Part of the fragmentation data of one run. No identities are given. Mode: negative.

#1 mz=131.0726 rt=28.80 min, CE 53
59.284 [75] | 64.243 [96] | 72.782 [88] | 83.127 [79] | 94.715 [98] | 99.521 [100]

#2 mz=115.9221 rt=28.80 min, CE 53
57.390 [79] | 74.036 [87] | 92.037 [100] | 92.871 [98]

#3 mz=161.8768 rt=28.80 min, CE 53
50.976 [82] | 51.693 [100] | 52.909 [86] | 69.911 [97] | 78.465 [99]

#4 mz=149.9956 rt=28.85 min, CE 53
76.051 [79] | 81.990 [78] | 83.084 [85] | 91.976 [100]

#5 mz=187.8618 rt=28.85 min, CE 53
61.988 [100] | 64.889 [12] | 120.919 [11] | 141.869 [84] | 159.880 [76] | 187.862 [17]

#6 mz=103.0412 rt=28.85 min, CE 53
51.706 [100] | 57.237 [68] | 57.459 [83] | 60.538 [72] | 69.732 [67] | 75.092 [64] | 98.317 [70]

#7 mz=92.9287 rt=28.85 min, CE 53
54.779 [78] | 55.336 [100] | 56.107 [83] | 58.535 [77] | 65.473 [69] | 67.193 [93] | 69.906 [88] | 87.203 [98]

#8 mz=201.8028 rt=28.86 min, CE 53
71.211 [46] | 77.650 [48] | 128.307 [56] | 128.364 [50] | 158.793 [55] | 164.837 [100] | 192.758 [63]

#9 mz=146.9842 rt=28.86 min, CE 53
61.988 [100] | 91.976 [4] | 92.025 [3] | 94.057 [4] | 114.120 [4]

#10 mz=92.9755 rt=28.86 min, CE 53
65.015 [100] | 65.998 [65]

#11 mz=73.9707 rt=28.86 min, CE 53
53.001 [86] | 53.049 [97] | 53.963 [87] | 71.174 [100]

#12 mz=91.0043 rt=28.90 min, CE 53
91.029 [100] | 91.228 [84]

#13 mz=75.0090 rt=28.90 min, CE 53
58.157 [20] | 61.635 [20] | 75.009 [100]

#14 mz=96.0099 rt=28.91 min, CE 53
50.003 [55] | 50.600 [42] | 54.154 [38] | 55.126 [48] | 67.692 [40] | 68.014 [100]

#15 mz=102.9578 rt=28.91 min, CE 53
51.500 [80] | 54.069 [75] | 58.810 [90] | 62.297 [77] | 62.440 [88] | 63.414 [80] | 67.138 [89] | 70.753 [100] | 72.745 [77] | 81.538 [89]

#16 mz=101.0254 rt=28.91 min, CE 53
58.064 [70] | 60.054 [100] | 69.915 [86] | 70.001 [78]

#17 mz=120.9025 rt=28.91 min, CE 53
54.068 [88] | 57.664 [98] | 74.403 [82] | 84.225 [78] | 89.339 [100] | 91.976 [95]

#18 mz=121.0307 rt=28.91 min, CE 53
51.604 [32] | 66.858 [33] | 91.973 [32] | 115.112 [32] | 121.031 [100]

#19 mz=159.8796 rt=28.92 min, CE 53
51.293 [73] | 53.267 [100] | 53.894 [78] | 62.669 [82] | 73.611 [93] | 94.430 [78] | 142.234 [96]

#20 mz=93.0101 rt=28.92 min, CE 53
50.139 [57] | 62.308 [68] | 65.015 [100] | 71.931 [63] | 75.143 [67] | 79.334 [61]

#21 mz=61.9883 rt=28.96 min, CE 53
61.988 [100]

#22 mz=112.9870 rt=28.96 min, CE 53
53.091 [10] | 54.797 [10] | 68.996 [100] | 75.718 [9]

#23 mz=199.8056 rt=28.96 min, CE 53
162.840 [100] | 164.837 [90] | 182.126 [24] | 199.806 [93]

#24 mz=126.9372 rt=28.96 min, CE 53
79.458 [78] | 82.946 [100] | 116.415 [78] | 120.596 [78]

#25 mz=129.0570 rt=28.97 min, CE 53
66.977 [65] | 84.944 [100] | 93.089 [71]

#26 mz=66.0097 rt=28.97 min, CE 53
52.750 [6] | 59.861 [6] | 66.010 [100]

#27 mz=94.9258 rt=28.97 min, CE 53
52.545 [86] | 57.193 [82] | 59.778 [75] | 63.557 [89] | 66.814 [74] | 72.251 [82] | 81.217 [83] | 94.926 [100]

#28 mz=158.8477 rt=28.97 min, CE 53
50.115 [80] | 54.458 [82] | 59.334 [79] | 59.347 [71] | 62.885 [74] | 63.645 [78] | 82.154 [78] | 95.428 [100] | 103.007 [100] | 104.626 [81] | 132.710 [90] | 154.136 [96]

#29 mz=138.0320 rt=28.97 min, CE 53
61.177 [98] | 67.438 [84] | 85.344 [94] | 85.880 [100] | 109.043 [96]

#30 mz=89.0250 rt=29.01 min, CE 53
71.014 [3] | 87.009 [2] | 89.025 [100]

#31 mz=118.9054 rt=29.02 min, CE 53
57.038 [99] | 61.407 [100] | 70.957 [88] | 80.257 [96]

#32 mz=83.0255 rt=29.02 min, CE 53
64.095 [46] | 83.026 [100]

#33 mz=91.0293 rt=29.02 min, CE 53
81.557 [100] | 83.015 [99]

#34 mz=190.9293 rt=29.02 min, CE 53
55.606 [76] | 86.064 [78] | 92.131 [85] | 132.275 [90] | 160.384 [100]

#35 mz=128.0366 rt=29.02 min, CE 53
53.693 [74] | 57.408 [75] | 70.691 [71] | 80.593 [85] | 95.930 [83] | 102.611 [80] | 128.038 [100]

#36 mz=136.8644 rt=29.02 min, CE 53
91.973 [44] | 93.035 [100] | 133.880 [47] | 136.864 [92]

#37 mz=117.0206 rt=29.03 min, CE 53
50.799 [13] | 53.506 [16] | 63.380 [13] | 65.475 [15] | 71.747 [16] | 73.030 [20] | 74.589 [14] | 75.264 [15] | 80.403 [15] | 81.180 [16] | 90.271 [16] | 99.927 [100]

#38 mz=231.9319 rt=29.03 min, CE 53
60.934 [75] | 61.297 [74] | 61.988 [82] | 63.102 [100] | 76.158 [76] | 91.974 [97] | 117.622 [89] | 141.406 [81]

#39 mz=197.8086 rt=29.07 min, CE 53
160.843 [39] | 162.840 [100] | 181.045 [10] | 197.809 [44]

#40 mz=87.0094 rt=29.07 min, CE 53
53.580 [100] | 54.533 [92]

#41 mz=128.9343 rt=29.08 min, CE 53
58.250 [64] | 65.531 [67] | 66.070 [67] | 71.371 [66] | 84.944 [100] | 91.974 [83] | 94.678 [66] | 101.184 [73]

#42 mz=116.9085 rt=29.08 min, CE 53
61.453 [14] | 65.240 [15] | 70.687 [15] | 71.505 [13] | 80.487 [15] | 84.641 [16] | 86.444 [13] | 87.673 [13] | 99.927 [100]

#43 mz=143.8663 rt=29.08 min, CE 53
50.405 [76] | 71.013 [88] | 120.812 [90] | 129.278 [100]

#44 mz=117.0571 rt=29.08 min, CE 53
66.053 [18] | 66.057 [21] | 99.927 [100]

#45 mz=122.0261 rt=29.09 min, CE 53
61.988 [100] | 65.197 [16] | 69.420 [16] | 118.164 [21]

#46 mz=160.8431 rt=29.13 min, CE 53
62.816 [15] | 67.043 [16] | 71.594 [15] | 85.631 [16] | 88.343 [17] | 160.843 [100]

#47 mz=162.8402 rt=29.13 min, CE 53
102.800 [11] | 162.840 [100]

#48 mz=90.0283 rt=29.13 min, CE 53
57.375 [14] | 58.543 [13] | 70.901 [16] | 90.028 [100]

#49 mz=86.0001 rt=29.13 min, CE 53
50.149 [18] | 66.192 [18] | 66.709 [20] | 74.044 [21] | 82.962 [23] | 86.000 [100]

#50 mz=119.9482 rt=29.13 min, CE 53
56.018 [5] | 61.988 [100] | 68.002 [4] | 91.975 [6] | 92.917 [4]

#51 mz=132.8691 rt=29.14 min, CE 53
65.237 [33] | 66.197 [31] | 68.177 [35] | 91.586 [39] | 97.346 [31] | 132.869 [100]

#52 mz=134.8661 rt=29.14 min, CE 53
133.820 [25] | 134.867 [100]

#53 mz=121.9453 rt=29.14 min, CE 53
54.671 [15] | 61.988 [100] | 94.003 [18] | 94.031 [18] | 97.261 [18]

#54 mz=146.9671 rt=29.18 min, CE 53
61.988 [100] | 69.103 [3] | 89.025 [6] | 117.871 [3]

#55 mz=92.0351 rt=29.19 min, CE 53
51.098 [17] | 52.937 [16] | 59.569 [17] | 60.887 [16] | 71.678 [18] | 83.245 [18] | 92.035 [100]

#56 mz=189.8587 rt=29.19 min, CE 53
53.691 [25] | 61.988 [100] | 68.450 [24] | 143.867 [81] | 161.877 [48]

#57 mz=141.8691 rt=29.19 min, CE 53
54.974 [88] | 60.334 [82] | 64.254 [85] | 65.068 [88] | 65.213 [99] | 68.716 [87] | 97.036 [100]

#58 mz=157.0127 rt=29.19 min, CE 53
50.597 [28] | 50.916 [29] | 56.890 [28] | 74.600 [33] | 83.289 [35] | 89.025 [100] | 115.322 [34]

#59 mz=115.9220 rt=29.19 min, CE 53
51.693 [81] | 53.911 [89] | 57.969 [84] | 63.374 [90] | 63.628 [87] | 63.872 [99] | 73.349 [90] | 81.409 [96] | 86.407 [97] | 89.533 [84] | 95.628 [100]

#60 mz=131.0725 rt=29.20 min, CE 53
51.917 [76] | 59.564 [75] | 60.475 [84] | 68.266 [80] | 68.408 [80] | 106.443 [100]

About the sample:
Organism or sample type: Rattus norvegicus
MS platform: Thermo Q Exactive Orbitrap
Treatment: fluoxetine
Time: 3 weeks treatment
Dose: 15 mg/kg/day
Material: serum
Health: control (group housed)
This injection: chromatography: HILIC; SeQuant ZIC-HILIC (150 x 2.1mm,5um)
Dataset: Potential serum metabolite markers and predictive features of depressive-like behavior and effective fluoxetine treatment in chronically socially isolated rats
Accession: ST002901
